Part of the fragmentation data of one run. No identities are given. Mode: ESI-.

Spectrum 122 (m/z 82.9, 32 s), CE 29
82.8=100

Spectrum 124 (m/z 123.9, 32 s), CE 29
61.6=100|79.6=76|103.8=5|104.8=6|123.7=31

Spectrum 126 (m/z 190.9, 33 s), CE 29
110.8=100|172.8=25

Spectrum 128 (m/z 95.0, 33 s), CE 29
58.7=5|63.7=5|85.8=7|94.8=100

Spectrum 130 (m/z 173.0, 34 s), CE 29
110.8=58|128.7=100

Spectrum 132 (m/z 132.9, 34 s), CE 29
86.9=1|114.9=13|132.8=100

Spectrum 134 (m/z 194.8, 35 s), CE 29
96.7=100|132.8=33

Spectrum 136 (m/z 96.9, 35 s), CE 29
78.9=1|96.7=100

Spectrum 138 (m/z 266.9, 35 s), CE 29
132.9=100

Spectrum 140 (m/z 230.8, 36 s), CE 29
96.6=100|132.9=10

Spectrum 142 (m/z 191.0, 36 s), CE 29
110.8=100|172.8=32

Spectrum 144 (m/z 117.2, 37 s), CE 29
71.9=1|72.9=1|99.0=1|116.9=100

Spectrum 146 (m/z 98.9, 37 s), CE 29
54.7=2|98.7=100

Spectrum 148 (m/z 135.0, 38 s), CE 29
74.8=3|88.9=5|90.9=3|116.0=2|116.8=9|134.8=100

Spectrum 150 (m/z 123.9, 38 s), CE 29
61.7=75|79.5=55|123.8=100

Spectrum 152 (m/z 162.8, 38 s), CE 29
61.8=47|117.9=70|118.9=2|162.9=100

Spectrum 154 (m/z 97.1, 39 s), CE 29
52.7=100

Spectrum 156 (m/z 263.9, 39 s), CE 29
162.8=100|218.5=15

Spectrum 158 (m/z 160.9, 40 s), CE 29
116.7=100

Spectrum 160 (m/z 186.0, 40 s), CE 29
90.8=18|91.8=28|92.9=23|115.9=16|117.0=15|121.9=14|122.9=15|123.9=60|125.0=8|134.8=10|146.1=14|147.0=41|148.0=48|149.0=14|154.8=9|165.9=30|166.9=100|168.0=64

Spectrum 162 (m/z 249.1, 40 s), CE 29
145.1=23|146.9=29|156.7=21|185.1=21|185.8=24|187.0=100|188.8=17|192.0=16|203.6=25|204.9=53|210.0=36|210.9=41|212.4=16|216.1=21|217.9=25|220.0=18|230.9=19|249.0=20

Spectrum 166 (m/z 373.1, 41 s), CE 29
124.0=5|167.0=4|183.9=4|185.0=33|186.0=100|187.0=3|279.1=3|283.3=4|311.0=8

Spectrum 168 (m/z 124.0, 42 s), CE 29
61.7=100|78.7=4|79.7=73|103.8=3|104.9=5|123.9=13

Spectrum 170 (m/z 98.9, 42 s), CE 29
54.7=2|98.7=100

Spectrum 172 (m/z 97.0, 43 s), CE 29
52.8=2|96.7=100

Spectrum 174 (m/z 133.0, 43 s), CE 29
87.8=1|114.9=22|132.8=100

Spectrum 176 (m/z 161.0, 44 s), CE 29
116.9=100

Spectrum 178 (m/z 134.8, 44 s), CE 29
74.8=4|88.7=7|90.7=80|115.8=6|116.8=17|134.8=100

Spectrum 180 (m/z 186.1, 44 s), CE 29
90.8=18|91.9=29|92.9=19|115.9=15|116.9=12|121.6=14|122.9=13|123.9=46|124.9=9|140.9=12|145.9=11|147.0=48|147.8=40|149.0=16|155.0=9|166.1=28|167.0=100|167.9=74

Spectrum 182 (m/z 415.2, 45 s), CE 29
124.9=11|130.9=11|142.7=30|148.9=5|161.0=26|178.9=100|180.0=3|184.8=4|221.0=15|234.9=84|253.1=61|254.2=3|259.1=3|262.8=16|287.1=31|305.1=38|323.1=17|397.2=20

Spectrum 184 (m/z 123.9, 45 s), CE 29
61.8=100|79.6=73|123.7=82

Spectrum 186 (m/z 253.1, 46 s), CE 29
86.8=5|88.8=18|100.8=21|112.9=28|118.8=17|124.9=4|130.8=9|143.0=27|148.8=4|160.9=100|178.9=42

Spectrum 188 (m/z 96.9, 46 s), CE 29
52.8=2|96.7=100

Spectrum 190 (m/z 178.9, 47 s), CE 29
88.9=6|118.8=5|134.8=100|142.9=12|160.9=21

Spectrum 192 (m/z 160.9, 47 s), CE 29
116.8=100

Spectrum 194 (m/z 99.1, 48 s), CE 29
54.7=4|98.8=100

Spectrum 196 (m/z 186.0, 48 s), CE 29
90.9=13|91.8=21|92.9=21|116.0=17|117.0=12|121.9=17|122.8=14|123.9=41|124.9=13|141.0=14|146.0=12|147.0=49|147.9=40|148.9=16|155.1=11|166.0=36|167.0=100|167.9=86

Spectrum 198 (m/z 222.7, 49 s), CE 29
121.7=6|160.0=7|178.8=100|186.1=5|199.9=4|204.9=13|208.9=5|222.8=11

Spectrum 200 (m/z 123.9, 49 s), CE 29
61.7=100|79.5=72|123.7=66

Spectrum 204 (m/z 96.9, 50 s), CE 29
52.8=2|96.8=100

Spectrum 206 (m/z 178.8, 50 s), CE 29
88.9=4|118.8=3|134.9=100|142.9=6|160.8=14

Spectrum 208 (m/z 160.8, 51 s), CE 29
116.7=100

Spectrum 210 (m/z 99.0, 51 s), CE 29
54.7=3|98.6=100

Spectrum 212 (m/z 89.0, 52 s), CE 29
87.8=11|88.8=100

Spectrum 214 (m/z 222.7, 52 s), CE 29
178.7=100|199.9=3|204.9=5|208.7=6|222.8=8

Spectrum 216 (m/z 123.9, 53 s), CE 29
61.7=100|79.5=82|123.7=25

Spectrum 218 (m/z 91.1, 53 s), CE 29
58.9=100|71.9=39

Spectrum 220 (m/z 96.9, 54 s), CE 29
52.8=1|96.7=100

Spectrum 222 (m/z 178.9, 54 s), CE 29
86.9=3|134.6=100|160.8=8

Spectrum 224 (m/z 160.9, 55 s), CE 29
116.7=100

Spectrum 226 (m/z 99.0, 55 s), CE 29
54.6=3|98.6=100

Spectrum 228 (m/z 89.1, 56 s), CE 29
88.0=15|88.9=100

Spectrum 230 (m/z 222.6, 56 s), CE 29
178.8=100|199.8=6|204.3=3|205.0=5|208.9=12|222.9=12

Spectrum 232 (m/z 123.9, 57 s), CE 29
61.7=100|78.7=7|79.5=70|123.7=10

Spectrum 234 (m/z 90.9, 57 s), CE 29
88.8=2|90.9=100

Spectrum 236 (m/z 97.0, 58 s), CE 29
52.8=1|96.7=100

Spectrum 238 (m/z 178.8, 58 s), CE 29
88.6=3|134.7=100|142.9=4|161.0=8

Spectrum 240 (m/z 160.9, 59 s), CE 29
116.8=100|130.8=4

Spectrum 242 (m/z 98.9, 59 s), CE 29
54.8=3|98.7=100

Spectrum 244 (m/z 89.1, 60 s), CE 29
74.9=1|88.7=100

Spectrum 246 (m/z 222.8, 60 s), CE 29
100.8=16|112.8=5|158.8=4|160.9=100|162.9=7|178.1=14|178.8=72|181.0=4|200.0=3|204.8=4|208.8=5|222.9=6

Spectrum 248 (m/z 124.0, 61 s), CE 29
61.8=100|79.5=79|123.7=11

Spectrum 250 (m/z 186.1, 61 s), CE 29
90.9=13|91.9=25|92.7=24|115.8=17|121.9=14|122.9=17|123.8=48|125.0=56|140.9=56|144.9=14|145.9=12|146.9=53|148.0=40|149.0=12|166.0=48|166.9=100|168.0=62|169.0=15

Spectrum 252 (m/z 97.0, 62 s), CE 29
52.8=1|96.8=100

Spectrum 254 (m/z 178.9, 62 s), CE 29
88.9=3|90.7=7|118.9=3|134.7=100|142.9=5|161.0=10

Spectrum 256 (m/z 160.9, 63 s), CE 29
116.8=100|130.8=5

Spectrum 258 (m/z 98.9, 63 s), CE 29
54.7=3|98.6=100

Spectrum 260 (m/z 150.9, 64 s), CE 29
99.9=3|151.0=100

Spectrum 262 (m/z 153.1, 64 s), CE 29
50.6=17|51.8=39|99.8=10|100.9=6|108.9=2|133.0=1|153.1=100

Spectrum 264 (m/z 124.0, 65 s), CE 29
61.7=100|79.6=75|123.8=9

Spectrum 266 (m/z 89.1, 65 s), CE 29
58.9=1|75.9=1|88.8=100

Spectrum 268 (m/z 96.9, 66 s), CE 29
52.8=2|96.7=100

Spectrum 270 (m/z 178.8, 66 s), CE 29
88.7=4|118.9=4|134.7=100|142.8=6|161.0=10

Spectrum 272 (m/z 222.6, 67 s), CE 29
177.8=9|178.7=100|208.9=9|223.0=11

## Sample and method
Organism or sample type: Nicotiana tabacum
Preparation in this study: Lyophilized leaf (6 mg) extracted in methanol with recovery standards on a MicroLab STAR system; split for LC and GC. LC-MS on Thermo LTQ in positive and negative ion modes.
Material: leaf
Method: LC-MS negative ion mode, Thermo LTQ
Strain: White Burley
Data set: M-CMV infected Nicotiana tabacum
Repository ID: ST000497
